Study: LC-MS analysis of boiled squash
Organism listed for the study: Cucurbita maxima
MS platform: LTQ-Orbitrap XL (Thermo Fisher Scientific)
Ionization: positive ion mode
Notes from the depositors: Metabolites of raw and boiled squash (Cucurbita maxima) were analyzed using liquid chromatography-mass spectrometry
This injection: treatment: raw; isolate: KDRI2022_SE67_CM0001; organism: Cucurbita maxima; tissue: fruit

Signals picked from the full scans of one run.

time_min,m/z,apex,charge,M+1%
5.53,523.877,1.2e5,-,-
5.53,819.718,9.5e4,-,-
5.53,569.832,9.0e4,-,-
5.53,680.930,7.5e4,-,-
5.56,466.734,6.4e5,-,-
5.56,227.116,5.7e5,-,-
5.56,213.100,2.3e5,-,-
5.56,311.077,1.6e5,-,-
5.58,214.078,6.4e5,-,-
5.58,348.785,6.4e5,-,-
5.58,172.037,5.8e5,-,-
5.58,145.145,4.5e5,-,-
5.58,432.746,3.7e5,-,-
5.58,124.096,2.3e5,-,-
5.58,188.176,1.2e5,-,-
5.58,190.157,8.3e4,-,-
5.61,312.827,2.7e5,-,-
5.61,177.123,2.3e5,-,-
5.61,473.104,1.6e5,-,-
5.61,191.139,1.5e5,-,-
5.61,472.882,9.1e4,-,-
5.61,296.134,7.8e4,-,-
5.63,679.065,5.1e5,-,-
5.63,465.041,3.5e5,-,-
5.63,118.086,2.4e5,-,-
5.63,198.124,2.2e5,-,-
5.63,169.097,1.6e5,-,-
5.63,434.925,1.2e5,-,-
5.63,829.393,8.2e4,2,92
5.65,441.100,4.9e5,1,15
5.65,859.129,3.9e5,-,-
5.65,505.176,3.4e5,1,24
5.65,175.115,3.4e5,-,-
5.65,103.087,3.2e5,-,-
5.65,135.085,1.5e5,-,-
5.65,957.106,1.4e5,-,-
5.65,142.026,1.3e5,-,-
5.65,208.972,1.2e5,-,-
5.65,306.949,1.2e5,-,-
5.65,603.153,1.0e5,-,-
5.65,170.093,8.8e4,-,-
5.65,522.202,7.9e4,-,-
5.65,318.129,7.0e4,-,-
5.65,235.175,6.6e4,-,-
5.65,286.140,6.5e4,-,-
5.68,682.240,5.9e5,1,27
5.68,867.238,5.6e5,1,34
5.68,147.076,5.1e5,-,-
5.68,360.150,4.7e5,-,-
5.68,298.993,4.4e5,-,-
5.68,418.155,3.0e5,-,-
5.68,432.171,2.5e5,-,-
5.68,237.109,2.2e5,-,-
5.68,685.240,1.7e5,-,-
5.68,484.143,1.3e5,-,-
5.68,388.181,1.2e5,-,-
5.68,438.101,1.2e5,-,-
5.68,131.082,1.1e5,-,-
5.68,160.060,1.1e5,-,-
5.68,351.069,1.0e5,-,-
5.70,513.133,6.1e5,1,14
5.70,134.058,5.7e5,-,-
5.70,961.336,4.4e5,-,-
5.70,641.109,2.8e5,1,22
5.70,326.011,1.8e5,-,-
5.70,268.103,1.7e5,-,-
5.70,328.008,1.6e5,-,-
5.70,164.055,1.4e5,-,-
5.70,366.079,1.2e5,-,-
5.70,934.325,1.0e5,-,-
5.70,557.111,9.1e4,-,-
5.73,136.060,5.2e5,-,-
5.73,181.071,3.3e5,-,-
5.73,651.209,1.9e5,1,23
5.73,467.127,1.4e5,-,-
5.73,382.029,8.5e4,-,-
5.73,163.071,8.2e4,-,-
5.73,555.143,7.9e4,-,-
5.75,134.048,5.7e5,-,-
5.75,216.063,5.0e5,-,-
5.75,247.129,3.8e5,-,-
5.75,962.321,3.3e5,-,-
5.75,423.101,1.8e5,-,-
5.75,772.272,1.3e5,1,40
5.75,277.139,1.3e5,-,-
5.75,818.277,1.2e5,-,-
5.75,782.256,1.1e5,-,-
5.75,699.116,1.1e5,-,-
5.75,434.117,9.1e4,-,-
5.75,284.018,8.8e4,-,-
5.75,163.060,8.8e4,-,-
5.75,736.191,8.3e4,-,-
5.75,453.111,7.6e4,-,-
5.75,558.180,7.1e4,-,-
5.78,134.040,6.3e5,1,4
5.78,134.049,5.7e5,-,-
5.78,639.217,2.9e5,-,-
5.78,134.053,2.3e5,-,-
5.78,134.037,2.0e5,-,-
5.78,424.085,1.9e5,-,-
5.78,652.193,1.6e5,-,-
5.78,458.187,1.3e5,-,-
5.78,116.036,1.2e5,-,-
5.78,844.293,1.1e5,1,41
5.78,446.150,1.1e5,-,-
5.78,140.011,1.1e5,-,-
5.78,379.111,9.0e4,-,-
5.78,298.097,7.6e4,-,-
5.78,285.119,7.3e4,-,-
5.78,282.021,6.9e4,-,-
5.78,435.101,6.8e4,-,-
5.80,267.082,3.0e5,-,-
5.80,700.100,1.2e5,-,-
5.80,765.206,9.2e4,-,-
5.80,172.001,9.1e4,-,-
5.80,147.128,9.0e4,-,-
5.80,556.127,8.0e4,-,-
5.80,147.024,8.0e4,-,-
5.80,248.088,6.8e4,-,-
5.83,407.106,3.7e5,-,-
5.83,252.144,1.9e5,-,-
5.83,147.284,7.0e4,-,-
5.85,101.071,2.5e5,-,-
5.85,134.051,2.0e5,-,-
5.85,132.065,1.6e5,-,-
5.85,330.142,1.3e5,-,-
5.85,569.159,1.3e5,-,-
5.85,222.029,7.7e4,-,-
5.85,643.196,6.9e4,-,-
5.85,975.351,6.5e4,-,-
5.88,296.145,2.6e5,-,-
5.88,130.047,2.3e5,1,14
5.88,713.132,2.0e5,1,28
5.88,130.046,1.2e5,-,-
5.88,448.133,1.1e5,-,-
5.88,167.022,8.3e4,-,-
5.88,110.027,8.1e4,-,-
5.88,859.201,7.9e4,-,-
5.88,258.145,7.0e4,-,-
5.90,816.298,5.3e5,1,28
5.90,786.288,3.0e5,1,27
5.90,285.013,2.9e5,-,-
5.90,380.095,2.5e5,-,-
5.90,404.140,2.3e5,-,-
5.90,188.032,2.0e5,-,-
5.90,150.071,1.4e5,-,-
5.90,105.104,1.3e5,-,-
5.90,291.130,1.1e5,-,-
5.90,221.077,7.5e4,-,-
5.93,247.058,4.6e5,1,10
5.93,396.126,4.3e5,-,-
5.93,309.058,2.5e5,-,-
5.93,191.066,2.2e5,-,-
5.93,594.224,2.1e5,-,-
5.93,637.230,1.9e5,-,-
5.93,366.116,1.6e5,-,-
5.93,253.092,1.5e5,-,-
5.93,390.160,1.5e5,-,-
5.93,603.153,1.4e5,-,-
5.93,605.018,1.1e5,-,-
5.93,374.129,8.2e4,-,-
5.93,684.256,7.5e4,-,-
5.93,261.144,7.1e4,-,-
5.95,279.047,5.3e5,-,-
5.95,261.037,4.3e5,-,-
5.95,295.113,3.6e5,1,12
5.95,273.119,2.9e5,-,-
5.95,418.155,2.7e5,-,-
5.95,130.047,2.0e5,-,-
5.95,270.118,2.0e5,-,-
5.95,175.108,2.0e5,-,-
5.95,756.277,1.6e5,-,-
5.95,608.239,1.6e5,-,-
5.95,1047.302,1.5e5,-,-
5.95,408.090,8.5e4,-,-
5.95,261.048,7.0e4,-,-
5.95,405.009,7.0e4,-,-
5.95,399.090,6.9e4,-,-
5.98,370.145,5.6e5,1,10
5.98,714.116,2.3e5,1,28
5.98,177.123,2.0e5,-,-
5.98,223.092,1.7e5,-,-
5.98,206.102,1.4e5,-,-
5.98,1156.399,1.4e5,-,-
5.98,284.134,1.3e5,-,-
5.98,446.187,1.2e5,-,-
5.98,388.145,8.7e4,-,-
6.00,449.117,1.8e5,-,-
6.00,131.034,1.4e5,-,-
6.00,755.142,1.2e5,-,-
6.00,976.336,8.4e4,-,-
6.00,132.102,7.2e4,-,-
6.02,1138.389,3.0e5,1,40
6.02,143.082,1.2e5,-,-
6.02,148.270,7.1e4,-,-
6.02,1029.292,6.9e4,-,-
6.08,148.066,5.4e5,1,14
6.08,116.071,2.4e5,-,-
6.08,130.052,1.2e5,-,-
6.08,608.089,1.0e5,-,-
6.10,312.129,3.7e5,1,12
6.10,165.076,3.1e5,-,-
6.10,221.113,2.6e5,-,-
6.10,685.240,1.6e5,1,35
6.10,159.076,1.3e5,-,-
6.10,148.036,1.0e5,-,-
6.10,240.108,9.8e4,-,-
6.10,115.039,8.5e4,-,-
6.10,361.134,7.4e4,-,-
6.10,490.159,7.2e4,-,-
6.10,523.187,7.0e4,-,-
6.10,302.063,6.9e4,-,-
6.13,262.103,4.9e5,1,9
6.13,239.070,2.5e5,-,-
6.13,147.065,1.8e5,-,-
6.13,187.060,1.6e5,-,-
6.13,179.055,1.5e5,-,-
6.13,385.134,1.1e5,-,-
6.13,133.050,1.0e5,-,-
6.13,430.192,1.0e5,-,-
6.13,238.092,9.7e4,-,-
6.13,129.055,8.8e4,-,-
6.13,345.139,8.0e4,-,-
6.13,169.050,7.6e4,-,-
6.16,162.112,3.9e5,-,-
6.16,163.058,1.4e5,-,-
6.16,205.071,1.3e5,-,-
6.16,540.947,1.2e5,-,-
6.18,325.120,6.3e5,1,13
6.18,325.100,2.7e5,-,-
6.18,634.219,2.7e5,1,22
6.18,325.131,2.5e5,1,15
6.18,325.093,2.2e5,1,15
6.18,187.037,2.1e5,-,-
6.18,423.090,1.5e5,-,-
6.18,458.150,1.3e5,-,-
6.18,325.085,1.2e5,-,-
6.18,164.092,9.9e4,-,-
6.18,812.275,8.7e4,-,-
6.18,796.272,7.5e4,-,-
6.21,241.071,2.8e5,1,10
6.21,370.171,2.5e5,-,-
6.21,164.063,2.1e5,1,15
6.21,687.174,2.1e5,1,25
6.21,229.071,1.9e5,-,-
6.21,282.118,1.8e5,-,-
6.21,326.122,1.7e5,-,-
6.21,217.071,1.6e5,-,-
6.21,211.060,1.4e5,-,-
6.21,168.066,1.2e5,-,-
6.21,122.027,1.1e5,-,-
6.21,160.060,9.8e4,-,-
6.21,451.144,8.6e4,-,-
6.21,176.078,8.5e4,-,-
6.21,225.076,7.4e4,-,-
6.21,127.037,7.3e4,-,-
6.21,181.049,7.3e4,-,-
6.21,219.030,6.6e4,-,-
6.23,266.123,6.0e5,-,-
6.23,247.081,3.8e5,1,13
6.23,279.119,3.4e5,1,8
6.23,666.245,3.4e5,1,23
6.23,325.096,3.1e5,1,11
6.23,325.127,2.8e5,-,-
6.23,226.128,2.6e5,-,-
6.23,193.050,2.4e5,1,12
6.23,203.053,2.2e5,-,-
6.23,178.071,2.1e5,-,-
6.23,417.160,2.1e5,-,-
6.23,325.136,1.7e5,-,-
6.23,255.107,1.7e5,-,-
6.23,289.085,1.6e5,-,-
6.23,199.060,1.6e5,-,-
6.23,235.060,1.2e5,-,-
6.23,828.298,1.1e5,-,-
6.23,849.227,1.0e5,-,-
6.23,325.067,9.2e4,-,-
6.23,990.352,8.6e4,-,-
6.23,325.157,8.4e4,-,-
6.23,207.065,6.5e4,-,-
6.26,702.266,5.9e5,1,30
6.26,109.028,3.4e5,-,-
6.26,723.196,3.0e5,1,31
6.26,846.309,2.9e5,-,-
6.26,219.170,2.1e5,-,-
6.26,864.320,2.0e5,-,-
6.26,152.584,1.9e5,-,-
6.26,235.092,1.4e5,-,-
6.26,113.023,1.2e5,-,-
6.26,1008.362,1.1e5,-,-
6.26,325.082,1.1e5,-,-
6.26,885.249,1.1e5,-,-
6.26,325.144,1.0e5,-,-
6.26,325.139,8.6e4,-,-
6.26,185.044,8.3e4,-,-
6.26,175.060,7.4e4,-,-
6.26,1170.415,6.9e4,-,-
6.29,284.080,4.0e5,1,9
6.29,134.056,2.0e5,-,-
6.29,306.118,1.3e5,-,-
6.29,157.050,7.6e4,-,-
6.29,304.161,6.7e4,-,-
6.31,129.066,5.6e5,-,-
6.31,278.135,4.1e5,-,-
6.31,112.051,3.6e5,-,-
6.31,123.065,2.6e5,-,-
6.31,221.065,2.5e5,-,-
6.31,867.238,1.8e5,1,29
6.31,290.076,1.6e5,2,30
6.31,115.039,1.2e5,-,-
6.31,316.124,1.1e5,-,-
6.31,323.145,8.9e4,-,-
6.31,121.105,7.7e4,-,-
6.33,143.082,6.4e5,-,-
6.33,829.282,5.4e5,1,32
6.33,847.293,3.5e5,1,34
6.33,168.990,1.6e5,-,-
6.33,105.055,1.5e5,-,-
6.33,298.062,1.4e5,-,-
6.33,118.088,1.1e5,-,-
6.33,235.165,1.1e5,-,-
6.33,1209.355,9.5e4,1,46
6.33,277.032,9.5e4,-,-
6.33,586.209,8.7e4,-,-
6.33,726.360,6.8e4,-,-
6.33,282.087,6.6e4,-,-
6.33,145.052,6.6e4,-,-
6.36,321.104,5.4e5,1,9
6.36,991.335,5.0e5,1,34
6.36,217.118,4.9e5,1,11
6.36,244.093,3.7e5,-,-
6.36,178.017,3.6e5,-,-
6.36,814.283,3.5e5,1,28
6.36,1188.426,3.3e5,1,44
6.36,811.272,2.5e5,-,-
6.36,1047.302,2.4e5,1,41
6.36,1371.408,2.4e5,1,47
6.36,825.274,2.2e5,-,-
6.36,1171.399,1.9e5,1,52
6.36,973.325,1.8e5,1,46
6.36,256.103,1.4e5,-,-
6.36,712.287,1.3e5,-,-
6.36,800.267,1.3e5,-,-
6.36,106.086,1.3e5,-,-
6.36,1333.452,1.1e5,1,45
6.36,159.051,1.0e5,-,-
6.36,265.139,9.6e4,-,-
6.36,577.245,8.2e4,-,-
6.36,385.092,8.1e4,-,-
6.36,249.206,7.7e4,-,-
6.36,357.250,7.2e4,-,-
6.36,237.187,7.1e4,-,-
6.36,176.092,6.5e4,-,-
6.39,184.064,4.3e5,-,-
6.39,182.048,3.0e5,-,-
6.39,901.351,2.1e5,-,-
6.39,223.100,1.5e5,-,-
6.39,258.118,1.5e5,-,-
6.39,260.053,1.4e5,-,-
6.39,246.145,1.2e5,-,-
6.39,689.211,1.1e5,-,-
6.39,770.293,9.5e4,-,-
6.39,451.109,8.0e4,-,-
6.39,603.153,7.2e4,-,-
6.39,240.090,7.1e4,-,-
6.39,765.206,6.6e4,-,-
6.41,939.359,3.7e5,2,82
6.41,1110.418,1.6e5,2,94
6.41,1143.527,9.4e4,2,146
6.41,263.087,8.7e4,-,-
6.44,204.147,6.0e5,-,-
6.44,228.108,2.4e5,-,-
6.44,427.095,2.3e5,-,-
6.44,777.306,2.0e5,-,-
6.44,819.298,2.0e5,1,30
6.44,214.051,1.8e5,-,-
6.44,330.139,1.4e5,-,-
6.44,302.144,1.4e5,-,-
6.44,1139.652,1.2e5,1,62
6.44,323.074,9.7e4,-,-
6.46,193.071,2.8e5,-,-
6.46,629.250,2.4e5,-,-
6.46,657.245,2.1e5,-,-
6.46,948.365,1.7e5,2,80
6.46,249.037,1.4e5,-,-
6.46,280.103,1.4e5,-,-
6.46,639.234,1.3e5,-,-
6.46,285.118,1.2e5,-,-
6.46,249.108,1.2e5,-,-
6.46,540.612,1.2e5,-,-
6.46,477.181,1.1e5,-,-
6.46,240.071,1.1e5,-,-
6.46,674.271,8.9e4,-,-
6.46,447.171,8.1e4,-,-
6.46,295.102,7.5e4,-,-
6.46,1029.893,6.9e4,-,-
6.46,197.011,6.9e4,-,-
6.49,174.076,3.2e5,-,-
6.49,446.187,2.3e5,-,-
6.49,461.150,1.2e5,-,-
